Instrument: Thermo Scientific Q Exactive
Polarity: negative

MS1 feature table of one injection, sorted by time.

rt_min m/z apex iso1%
7.85 302.066 3.3e5 12
7.85 134.047 3.1e5 -
7.85 326.110 7.8e4 -
7.85 136.991 7.0e4 -
7.85 170.082 5.2e4 -
7.85 208.845 5.0e4 -
7.87 169.833 3.7e5 -
7.87 199.170 2.2e5 -
7.87 135.045 1.9e5 -
7.87 175.001 1.5e5 -
7.87 171.832 1.4e5 -
7.87 171.830 6.8e4 -
7.87 210.842 6.3e4 -
7.87 293.028 6.2e4 -
7.87 173.093 5.7e4 -
7.87 158.126 5.1e4 -
7.87 252.045 4.4e4 -
7.87 220.930 4.3e4 -
7.87 154.881 4.3e4 -
7.90 167.836 4.2e5 -
7.90 261.067 2.5e5 -
7.90 100.022 4.6e4 -
7.90 297.014 4.5e4 -
7.92 98.025 1.6e5 -
7.92 118.030 1.1e5 -
7.92 268.801 7.7e4 -
7.92 156.018 7.0e4 -
7.92 250.048 6.6e4 -
7.92 122.025 6.5e4 -
7.92 204.046 5.1e4 -
7.92 108.045 4.4e4 -
7.95 139.984 1.5e5 -
7.95 252.978 9.8e4 -
7.95 231.062 6.7e4 -
7.95 122.061 6.2e4 -
7.95 310.973 5.7e4 -
7.95 165.050 4.4e4 -
7.97 176.983 4.8e4 -
7.99 141.070 4.9e4 -
8.02 266.804 4.7e4 -
8.02 253.032 4.6e4 -
8.04 250.981 2.4e5 -
8.04 270.798 4.5e4 -
8.07 235.072 1.6e5 -
8.07 183.069 8.1e4 -
8.09 156.001 1.3e5 -
8.09 165.019 8.0e4 -
8.09 96.977 7.6e4 -
8.12 245.060 1.7e5 -
8.12 85.999 1.5e5 -
8.12 95.980 1.1e5 -
8.14 176.983 5.7e4 -
8.14 196.073 4.3e4 -
8.17 286.912 7.9e4 -
8.17 245.053 7.5e4 -
8.19 255.089 2.3e5 13
8.19 411.107 2.0e5 -
8.19 375.131 1.7e5 21
8.19 413.104 7.4e4 -
8.19 114.031 6.3e4 -
8.19 112.015 5.6e4 -
8.19 141.070 5.6e4 -
8.19 311.104 4.8e4 -
8.21 435.152 2.3e5 19
8.21 193.013 9.6e4 -
8.21 359.151 5.7e4 -
8.21 214.995 4.6e4 -
8.21 111.031 3.8e4 -
8.21 157.006 3.8e4 -
8.24 156.998 9.1e4 -
8.29 232.924 4.5e4 -
8.31 235.953 2.4e5 -
8.31 176.983 5.8e4 -
8.34 218.053 4.5e4 -
8.36 224.803 1.2e5 -
8.36 281.108 7.6e4 -
8.36 187.087 4.1e4 -
8.39 244.109 1.2e5 -
8.39 278.000 1.0e5 -
8.39 313.931 4.3e4 -
8.41 163.082 1.5e5 -
8.41 114.057 3.9e4 -
8.46 199.058 5.3e4 -
8.48 176.983 6.2e4 -
8.51 140.964 5.3e4 -
8.56 232.979 5.5e4 -
8.58 176.033 4.8e4 -
8.58 201.055 3.8e4 -
8.61 174.036 1.7e5 -
8.61 226.801 5.7e4 -
8.63 177.905 4.5e4 -
8.66 172.088 5.7e4 -
8.66 198.892 5.4e4 -
8.68 141.070 6.0e4 -
8.68 235.068 3.8e4 -
8.70 259.113 1.1e5 15
8.70 127.001 7.4e4 -
8.73 135.895 3.4e5 5
8.73 132.900 1.6e5 -
8.73 176.002 1.4e5 -
8.73 313.098 8.5e4 -
8.75 103.073 1.6e5 -
8.78 194.906 2.6e5 -
8.78 190.026 1.1e5 -
8.78 140.963 6.8e4 -
8.78 201.057 4.6e4 -
8.80 153.103 2.5e5 8
8.80 185.043 1.3e5 -
8.80 229.072 6.8e4 -
8.82 236.953 1.0e5 -
8.82 336.135 9.2e4 23
8.90 180.926 5.8e4 -
8.92 121.944 2.1e5 -
8.92 181.009 8.9e4 -
8.92 249.051 7.6e4 -
8.92 206.046 3.9e4 -
8.95 156.965 5.2e4 -
8.97 99.006 1.7e5 -
9.00 128.035 1.8e5 -
9.00 84.045 4.4e4 -
9.00 204.970 4.0e4 -
9.02 143.991 3.9e4 -
9.02 132.982 3.9e4 -
9.05 123.988 7.6e4 -
9.07 153.103 1.2e5 -
9.07 223.020 4.1e4 -
9.09 229.072 4.4e4 -
9.12 307.067 5.2e4 -
9.12 195.906 3.8e4 -
9.14 285.085 2.6e5 13
9.14 225.064 1.6e5 -
9.14 319.000 9.1e4 -
9.14 72.009 8.6e4 -
9.14 141.070 7.4e4 -
9.14 283.023 6.0e4 -
9.14 425.123 5.1e4 -
9.14 159.092 3.8e4 -
9.16 142.066 1.3e5 -
9.16 288.060 1.1e5 -
9.16 239.059 1.1e5 -
9.16 429.154 1.1e5 -
9.16 164.047 1.0e5 -
9.16 299.070 9.6e4 -
9.16 117.928 8.8e4 -
9.16 320.997 7.5e4 -
9.16 99.926 7.5e4 -
9.16 487.112 7.0e4 -
9.16 88.998 6.5e4 -
9.16 398.123 6.2e4 -
9.16 241.217 4.5e4 -
9.16 327.181 4.3e4 -
9.16 131.071 4.3e4 -
9.16 105.046 4.1e4 -
9.16 241.056 4.1e4 -
9.16 91.028 3.9e4 -
9.16 211.882 3.7e4 -
9.19 390.143 2.9e5 16
9.19 368.161 2.1e5 29
9.19 204.079 1.1e5 -
9.19 407.172 9.3e4 -
9.19 312.908 8.9e4 -
9.19 330.919 6.9e4 -
9.19 348.139 6.3e4 -
9.19 146.989 6.0e4 -
9.19 122.024 5.6e4 -
9.19 229.009 4.8e4 -
9.19 412.125 4.4e4 -
9.19 247.990 4.3e4 -
9.19 314.905 4.2e4 -
9.19 346.018 4.1e4 -
9.19 227.005 3.9e4 -
9.19 180.066 3.9e4 -
9.19 209.154 3.7e4 -
9.21 249.049 2.2e5 -
9.21 72.009 1.5e5 -
9.21 115.920 1.2e5 -
9.21 202.989 1.1e5 -
9.21 158.939 9.5e4 -
9.21 235.072 8.5e4 -
9.21 202.045 7.6e4 -
9.21 248.973 6.1e4 -
9.21 250.145 4.3e4 -
9.21 126.056 4.1e4 -
9.23 165.142 2.5e5 -
9.23 146.061 1.2e5 -
9.23 89.051 9.0e4 -
9.23 448.102 8.8e4 -
9.23 221.104 7.2e4 -
9.23 168.041 6.8e4 -
9.23 577.203 6.7e4 -
9.23 279.989 5.8e4 -
9.23 367.106 4.7e4 -
9.23 163.063 4.7e4 -
9.23 185.082 4.2e4 -
9.23 155.071 4.0e4 -
9.23 450.085 4.0e4 -
9.23 159.066 3.9e4 -
9.23 167.034 3.7e4 -
9.26 232.069 3.8e5 -
9.26 143.107 3.8e5 -
9.26 204.064 3.6e5 -
9.26 119.050 3.2e5 10
9.26 118.066 2.5e5 -
9.26 302.106 2.2e5 12
9.26 200.048 2.1e5 -
9.26 322.061 1.7e5 15
9.26 248.054 1.4e5 -
9.26 340.033 1.4e5 -
9.26 334.152 1.2e5 -
9.26 445.091 1.0e5 -
9.26 409.091 9.7e4 -
9.26 212.834 8.4e4 -
9.26 262.048 8.0e4 -
9.26 538.193 7.5e4 -
9.26 258.921 6.1e4 -
9.26 385.108 5.9e4 -
9.26 117.055 5.8e4 -
9.26 342.029 5.5e4 -
9.26 284.096 5.4e4 -
9.26 223.798 5.1e4 -
9.26 332.916 5.1e4 -
9.26 221.800 4.9e4 -
9.26 148.970 4.4e4 -
9.26 411.141 4.4e4 -
9.26 261.059 4.2e4 -
9.26 327.086 3.9e4 -
9.26 447.087 3.9e4 -
9.28 171.139 3.0e5 -
9.28 356.171 1.5e5 -
9.28 218.006 1.1e5 -
9.28 391.125 8.2e4 -
9.28 213.186 6.2e4 -
9.28 338.037 6.0e4 -
9.28 198.954 5.7e4 -
9.28 427.118 5.6e4 -
9.28 304.033 4.6e4 -
9.30 146.988 8.2e4 -
9.30 180.041 6.9e4 -
9.30 122.024 5.2e4 -
9.30 433.135 4.9e4 -
9.30 403.074 4.4e4 -
9.30 187.107 4.3e4 -
9.30 188.905 3.7e4 -
9.33 92.928 4.1e5 -
9.33 286.067 1.0e5 -
9.33 262.022 8.0e4 -
9.33 209.949 7.2e4 -
9.33 145.050 5.2e4 -
9.33 185.118 4.5e4 -
9.33 100.004 4.3e4 -
9.35 189.041 7.0e4 -
9.35 166.014 5.3e4 -
9.35 136.893 4.1e4 -
9.38 189.070 3.6e5 -
9.38 109.040 2.9e5 -
9.38 148.040 1.7e5 -
9.38 165.008 1.3e5 -
9.38 216.087 7.5e4 -
9.38 328.078 5.4e4 -
9.38 127.040 4.5e4 -
9.40 106.041 3.3e5 -
9.40 306.083 9.7e4 -
9.40 280.050 7.7e4 -
9.40 210.040 6.7e4 -
9.40 165.055 4.9e4 -
9.42 207.077 7.4e4 -
9.42 256.006 4.7e4 -
9.42 327.994 4.3e4 -
9.42 310.028 4.0e4 -
9.45 190.051 6.5e4 -
9.47 88.040 3.6e5 6
9.47 95.025 2.3e5 -
9.47 112.985 1.3e5 -
9.47 238.039 6.8e4 -
9.47 71.013 6.5e4 -
9.47 235.061 6.2e4 -
9.47 280.947 5.0e4 -
9.49 218.006 1.3e5 -
9.49 223.020 5.4e4 -
9.49 405.164 4.1e4 -
9.52 303.081 3.8e5 9
9.52 124.984 3.8e5 -
9.52 276.062 3.6e5 9
9.52 267.094 2.9e5 -
9.52 300.106 2.8e5 14
9.52 318.028 1.8e5 -
9.52 201.124 1.7e5 -
9.52 240.085 1.1e5 -
9.52 346.015 9.4e4 -
9.52 334.020 7.5e4 -
9.52 439.219 7.3e4 -
9.52 459.196 7.0e4 -
9.52 281.249 6.7e4 -
9.52 240.075 5.3e4 -
9.52 322.088 5.2e4 -
9.52 336.018 5.2e4 -
9.52 307.112 4.7e4 -
9.52 416.198 4.6e4 -
9.52 74.024 4.4e4 -
9.52 361.039 4.1e4 -
9.52 332.011 4.1e4 -
9.54 218.207 4.3e5 -
9.54 186.103 3.3e5 -
9.54 140.964 8.0e4 -
9.54 204.099 7.1e4 -
9.54 123.989 5.9e4 -
9.54 193.910 4.5e4 -
9.54 236.992 4.2e4 -
9.57 392.068 3.8e4 -
9.59 181.073 2.7e5 -
9.59 181.009 9.1e4 -
9.59 132.982 5.4e4 -
9.61 260.083 2.3e5 -
9.61 162.056 6.4e4 -
9.61 143.021 5.4e4 -
9.61 89.035 4.9e4 -
9.64 233.064 1.8e5 -
9.64 87.020 9.1e4 -
9.64 190.120 4.3e4 -
9.66 242.078 2.1e5 -
9.66 317.148 1.8e5 -
9.66 295.166 8.5e4 -
9.66 72.009 7.3e4 -
9.66 122.025 6.2e4 -
9.68 409.147 1.9e5 -
9.68 236.105 1.3e5 -
9.68 221.154 1.2e5 -
9.68 445.199 1.2e5 -
9.68 252.083 1.1e5 -
9.68 227.074 8.1e4 -
9.68 121.014 7.7e4 -
9.68 298.044 7.5e4 -
9.68 197.087 5.5e4 -
9.68 130.957 4.4e4 -
9.71 188.046 3.8e5 -
9.71 219.100 2.7e5 -
9.71 359.150 2.4e5 -
9.71 164.005 2.2e5 -
9.71 306.049 1.9e5 -
9.71 321.080 1.5e5 -
9.71 343.172 1.4e5 -
9.71 155.027 1.2e5 -
9.71 430.223 1.1e5 -
9.71 364.124 9.5e4 -
9.71 120.020 8.8e4 -
9.71 388.183 8.7e4 -
9.71 382.117 8.0e4 -
9.71 385.073 6.6e4 -
9.71 459.195 6.0e4 -
9.71 420.104 5.7e4 -
9.71 138.987 5.0e4 -
9.71 170.082 3.9e4 -
9.73 170.079 3.0e5 -
9.73 283.264 2.9e5 21
9.73 76.970 2.5e5 -
9.73 194.046 2.5e5 -
9.73 214.833 1.7e5 -
9.73 228.064 1.6e5 -
9.73 214.069 1.3e5 -
9.73 317.139 1.3e5 -
9.73 371.179 1.2e5 -
9.73 242.151 1.2e5 -
9.73 365.166 9.7e4 -
9.73 215.065 9.0e4 -
9.73 166.064 6.7e4 -
9.73 216.830 6.4e4 -
9.73 282.096 6.1e4 -
9.73 344.025 5.4e4 -
9.73 270.049 5.0e4 -
9.75 268.122 2.1e5 -
9.75 212.835 2.0e5 -
9.75 113.061 1.8e5 -
9.75 173.004 1.5e5 -
9.75 250.111 1.4e5 -
9.75 377.122 1.3e5 -
9.75 244.099 1.3e5 -
9.75 308.044 9.6e4 -
9.75 225.795 9.3e4 -
9.75 219.210 8.8e4 -
9.75 299.138 8.7e4 -
9.75 163.040 6.5e4 -
9.75 436.240 6.0e4 -
9.78 131.042 3.6e5 -
9.78 221.800 1.7e5 -
9.78 85.029 1.1e5 -
9.78 323.156 9.9e4 -
9.78 189.953 6.5e4 -
9.78 129.929 6.0e4 -
9.78 414.245 5.3e4 -
9.78 117.001 5.2e4 -
9.78 129.893 4.6e4 -
9.80 167.836 1.1e5 -
9.80 227.201 1.0e5 -
9.80 226.013 8.2e4 -
9.80 169.833 7.5e4 -
9.80 512.285 6.7e4 -
9.80 379.118 4.8e4 -
9.80 303.119 4.3e4 -
9.80 221.030 4.2e4 -
9.80 151.062 3.8e4 -
